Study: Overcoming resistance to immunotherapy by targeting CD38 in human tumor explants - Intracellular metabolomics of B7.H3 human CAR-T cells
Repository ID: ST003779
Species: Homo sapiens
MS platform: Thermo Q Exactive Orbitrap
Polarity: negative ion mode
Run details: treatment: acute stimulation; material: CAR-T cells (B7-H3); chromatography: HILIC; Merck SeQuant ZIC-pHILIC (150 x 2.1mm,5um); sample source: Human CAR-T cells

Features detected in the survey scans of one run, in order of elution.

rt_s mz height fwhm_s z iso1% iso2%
655 139.051 2.1e5 13 - - -
655 360.010 2.1e5 9 - - -
655 261.061 2.1e5 12 - - -
655 241.046 2.1e5 9 - - -
655 479.067 1.9e5 15 - - -
655 169.014 1.9e5 24 - - -
655 221.012 1.8e5 12 - - -
655 537.084 1.8e5 10 - - -
655 123.056 1.8e5 20 - - -
655 169.061 1.7e5 9 - - -
656 142.998 1.2e6 12 - - -
656 170.993 1.1e6 12 - - -
656 174.947 7.7e5 16 - - -
656 213.051 6.7e5 9 - - -
656 527.973 4.1e5 9 - - -
656 427.036 3.7e5 12 - - -
656 527.007 3.5e5 9 1 23 -
656 516.972 2.8e5 10 2 54 -
656 357.958 2.7e5 12 - - -
656 367.105 2.6e5 9 - - -
656 449.031 2.5e5 10 - - -
656 231.014 1.9e5 13 - - -
656 319.078 1.7e5 20 - - -
656 609.963 1.6e5 13 - - -
658 323.061 5.7e5 19 - - -
658 278.951 3.9e5 15 - - -
658 252.924 2.6e5 14 - - -
658 210.972 2.6e5 20 - - -
658 505.012 2.3e5 13 - - -
658 234.913 2.2e5 14 - - -
658 194.905 2.1e5 20 - - -
658 549.952 2.0e5 12 - - -
658 316.078 1.9e5 12 - - -
658 198.004 1.7e5 14 - - -
659 445.053 1.4e6 12 1 12 7
659 313.003 8.5e5 44 - - -
659 88.988 6.7e5 87 - - -
659 461.057 5.8e5 13 1 22 -
659 124.988 4.6e5 10 - - -
659 140.983 4.5e5 9 - - -
659 141.019 3.9e5 17 - - -
659 289.032 3.2e5 10 - - -
659 431.046 2.6e5 13 - - -
659 243.014 2.6e5 15 - - -
659 183.041 2.3e5 21 - - -
659 279.035 1.9e5 21 - - -
659 282.993 1.8e5 18 - - -
660 185.009 1.2e6 10 - - -
660 257.030 7.0e5 12 - - -
660 288.949 5.9e5 18 - - -
660 558.911 5.0e5 17 1 17 -
660 264.473 3.1e5 13 - - -
660 367.051 3.1e5 13 - - -
660 201.040 3.0e5 12 - - -
660 307.030 2.5e5 14 - - -
660 195.029 2.4e5 9 - - -
660 281.051 2.1e5 16 - - -
660 421.062 2.1e5 12 - - -
660 465.088 2.0e5 10 - - -
660 170.997 1.8e5 20 - - -
661 266.088 3.0e5 14 - - -
661 186.004 2.5e5 10 - - -
662 201.004 8.7e5 10 - - -
662 247.045 4.9e5 27 - - -
662 395.063 4.8e5 13 - - -
662 305.062 3.7e5 13 - - -
662 344.073 3.4e5 12 - - -
662 213.040 3.1e5 13 - - -
662 380.063 1.8e5 16 - - -
662 394.067 1.7e5 12 - - -
663 273.025 5.3e5 9 - - -
663 477.068 5.2e5 9 - - -
663 149.009 4.9e5 10 - - -
663 146.993 4.6e5 8 - - -
663 335.073 4.5e5 17 - - -
663 181.025 2.6e5 9 - - -
663 270.025 2.1e5 12 - - -
663 311.061 2.0e5 12 - - -
663 284.040 2.0e5 14 - - -
663 249.061 1.9e5 12 - - -
663 451.052 1.7e5 23 - - -
665 425.037 1.2e6 5 - - -
665 335.157 8.0e5 13 - - -
665 466.942 4.6e5 8 - - -
665 365.016 2.6e5 13 - - -
665 118.014 2.2e5 8 - - -
666 328.936 2.9e5 20 - - -
666 349.021 2.5e5 14 - - -
666 381.047 2.1e5 24 - - -
667 392.015 1.3e6 12 - - -
667 406.031 8.0e5 7 - - -
667 321.026 3.0e5 6 - - -
667 390.953 2.9e5 9 - - -
667 115.076 2.7e5 125 - - -
667 207.004 2.5e5 5 - - -
667 171.139 2.1e5 27 - - -
667 735.988 2.1e5 9 - - -
667 348.955 2.0e5 6 - - -
668 309.991 1.1e6 29 - - -
668 402.994 7.0e5 13 - - -
668 496.955 2.5e5 15 - - -
668 311.990 2.5e5 30 - - -
668 135.011 2.4e5 17 - - -
668 380.035 2.0e5 19 - - -
669 426.031 8.8e5 13 1 20 -
669 135.071 3.7e5 10 - - -
669 135.020 3.2e5 12 - - -
669 282.019 3.0e5 13 - - -
669 290.099 2.1e5 38 - - -
669 328.030 1.7e5 14 - - -
670 279.052 1.4e6 20 - - -
670 134.047 8.4e5 34 - - -
670 306.051 5.2e5 13 - - -
670 91.022 4.4e5 469 - - -
670 474.974 2.9e5 19 - - -
670 423.256 2.5e5 10 - - -
670 500.999 2.1e5 17 - - -
670 526.995 2.0e5 7 - - -
670 294.082 1.9e5 13 - - -
670 239.140 1.7e5 51 - - -
672 452.992 4.5e5 10 - - -
672 105.757 4.4e5 14 - - -
672 445.003 3.7e5 14 - - -
672 667.023 2.3e5 10 - - -
672 233.010 1.8e5 29 - - -
673 161.026 4.4e5 23 - - -
673 479.107 3.8e5 13 - - -
673 172.985 2.5e5 16 - - -
673 129.092 1.7e5 33 - - -
673 417.040 1.6e5 15 - - -
674 88.988 1.1e6 12 - - -
674 350.041 7.9e5 20 - - -
674 378.036 4.7e5 17 - - -
674 352.040 4.7e5 17 - - -
674 278.056 4.0e5 15 - - -
674 134.987 3.9e5 16 - - -
674 457.994 3.0e5 13 - - -
674 534.968 2.3e5 10 - - -
675 96.977 8.6e5 63 - - -
675 135.022 7.7e5 10 - - -
675 72.993 2.7e5 13 - - -
675 689.006 2.6e5 13 - - -
675 208.046 2.2e5 7 - - -
675 87.045 2.0e5 17 - - -
676 416.039 4.9e5 19 - - -
676 135.047 2.6e5 13 - - -
676 244.970 1.8e5 31 - - -
676 571.090 1.7e5 9 - - -
677 338.072 8.9e5 15 1 15 -
677 255.232 4.2e5 473 - - -
677 176.020 2.7e5 10 - - -
677 306.939 2.4e5 15 - - -
677 139.975 1.8e5 128 - - -
679 200.020 1.3e6 16 - - -
679 291.082 4.5e5 15 - - -
679 392.027 3.6e5 8 - - -
679 135.072 2.8e5 19 - - -
679 362.051 2.2e5 10 - - -
679 269.029 1.6e5 8 - - -
680 480.981 4.7e5 24 - - -
680 221.030 2.7e5 15 - - -
681 95.980 1.3e6 261 - - -
681 333.057 2.9e5 13 - - -
682 395.027 6.4e5 20 1 17 -
682 313.019 2.1e5 10 - - -
682 263.975 1.9e5 6 - - -
683 256.045 2.5e5 11 - - -
683 261.072 1.7e5 10 - - -
684 259.022 1.0e6 12 1 6 -
684 387.969 7.3e5 21 - - -
684 238.007 5.6e5 37 - - -
684 426.021 2.6e5 49 - - -
684 255.014 2.1e5 13 - - -
686 206.988 3.5e5 44 - - -
686 425.080 3.0e5 12 - - -
686 179.019 2.9e5 13 - - -
686 510.949 1.8e5 27 - - -
687 293.051 4.2e5 28 - - -
687 363.037 3.0e5 14 - - -
687 267.035 2.9e5 14 - - -
687 247.045 2.7e5 11 - - -
687 194.996 2.6e5 41 - - -
687 362.997 1.7e5 9 - - -
688 201.051 1.4e6 11 1 9 -
688 432.091 4.4e5 11 - - -
688 429.087 3.7e5 12 - - -
688 417.059 2.8e5 12 - - -
688 245.041 2.8e5 12 - - -
688 135.945 2.5e5 53 - - -
688 249.061 1.9e5 14 - - -
689 135.025 7.4e5 25 - - -
689 241.011 6.2e5 9 - - -
689 421.006 2.7e5 14 - - -
689 270.025 2.2e5 15 - - -
690 118.998 1.3e6 4 - - -
690 341.072 5.1e5 13 - - -
690 466.942 4.8e5 25 - - -
690 315.984 2.3e5 29 - - -
690 402.010 1.6e5 11 - - -
691 316.980 8.1e5 29 - - -
